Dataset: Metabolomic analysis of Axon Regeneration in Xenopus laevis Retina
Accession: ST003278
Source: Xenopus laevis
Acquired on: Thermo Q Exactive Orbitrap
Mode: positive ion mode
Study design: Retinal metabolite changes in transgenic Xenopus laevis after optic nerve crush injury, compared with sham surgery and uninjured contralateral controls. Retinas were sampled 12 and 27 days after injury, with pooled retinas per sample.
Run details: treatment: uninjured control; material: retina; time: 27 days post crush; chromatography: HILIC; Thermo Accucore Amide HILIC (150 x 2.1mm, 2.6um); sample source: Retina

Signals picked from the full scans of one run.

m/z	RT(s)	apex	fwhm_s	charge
284.323	67	6.4e5	14	-
277.104	67	5.3e5	6	-
81.988	67	4.8e5	6	-
591.386	67	4.4e5	8	-
302.284	67	3.6e5	5	-
97.076	67	3.4e5	6	-
342.336	67	3.4e5	5	-
685.391	67	3.3e5	7	-
94.066	67	3.1e5	6	-
101.108	67	2.9e5	4	-
577.370	67	2.7e5	4	-
674.503	67	2.7e5	9	-
254.284	67	2.5e5	5	-
561.396	67	2.3e5	6	-
85.077	67	2.3e5	7	-
746.561	67	1.7e5	5	-
350.186	67	1.6e5	10	-
257.178	67	1.5e5	6	-
183.149	67	1.5e5	9	-
796.540	67	1.4e5	15	-
316.321	67	1.4e5	8	-
243.155	67	1.4e5	7	-
591.406	67	1.3e5	7	-
181.058	67	1.3e5	5	-
82.053	70	2.5e5	4	-
164.040	72	1.8e5	4	-
79.990	77	1.4e6	3	-
454.372	77	1.4e6	4	1
482.404	77	1.4e6	4	1
305.156	77	1.3e6	3	-
268.211	77	1.3e6	3	1
263.088	77	1.3e6	4	1
532.383	77	1.2e6	4	1
353.144	77	1.2e6	4	1
396.331	77	1.2e6	3	1
366.320	77	1.2e6	4	1
424.362	77	1.1e6	4	1
526.430	77	1.1e6	4	1
233.201	77	1.1e6	4	1
146.980	77	1.1e6	3	-
468.388	77	1.1e6	4	-
498.398	77	1.1e6	4	1
867.523	77	1.1e6	4	1
488.357	77	1.1e6	7	1
440.357	77	1.0e6	4	1
399.249	77	1.0e6	3	1
346.309	77	1.0e6	4	1
576.409	77	1.0e6	7	1
251.185	77	1.0e6	3	-
522.318	77	9.9e5	7	-
566.344	77	9.7e5	4	1
429.371	77	9.6e5	3	1
620.435	77	9.4e5	4	1
337.145	77	9.4e5	3	1
314.304	77	9.3e5	3	1
512.414	77	9.3e5	4	1
204.059	77	9.2e5	3	-
380.336	77	9.1e5	6	1
444.330	77	9.1e5	4	1
164.040	77	8.9e5	6	-
273.166	77	8.8e5	3	-
610.370	77	8.6e5	7	1
484.383	77	8.5e5	4	1
239.148	77	8.5e5	15	-
458.143	77	8.2e5	4	1
478.292	77	8.1e5	4	-
221.074	77	8.0e5	3	-
570.456	77	7.8e5	4	1
352.305	77	7.8e5	3	1
654.396	77	7.4e5	7	1
349.182	77	7.1e5	4	-
556.440	77	7.0e5	4	1
132.102	77	6.9e5	3	-
398.240	77	6.9e5	5	-
542.424	77	6.8e5	4	1
318.278	77	6.6e5	4	-
277.113	77	6.5e5	4	-
118.086	77	6.4e5	3	-
327.072	77	6.3e5	4	1
698.422	77	6.1e5	4	1
367.103	77	6.0e5	4	-
312.289	77	6.0e5	3	-
270.278	77	5.9e5	3	-
350.325	77	5.9e5	13	1
664.461	77	5.9e5	7	1
415.302	77	5.7e5	4	-
528.409	77	5.7e5	4	1
321.130	77	5.6e5	3	-
443.333	77	5.6e5	3	-
326.377	77	5.5e5	4	-
296.294	77	5.4e5	3	-
209.074	77	5.4e5	3	-
459.328	77	5.3e5	4	-
614.482	77	5.2e5	4	1
153.138	77	5.0e5	4	-
681.482	77	5.0e5	14	-
277.104	77	4.8e5	3	-
319.294	77	4.8e5	4	-
348.325	77	4.8e5	4	1
245.110	77	4.7e5	3	-
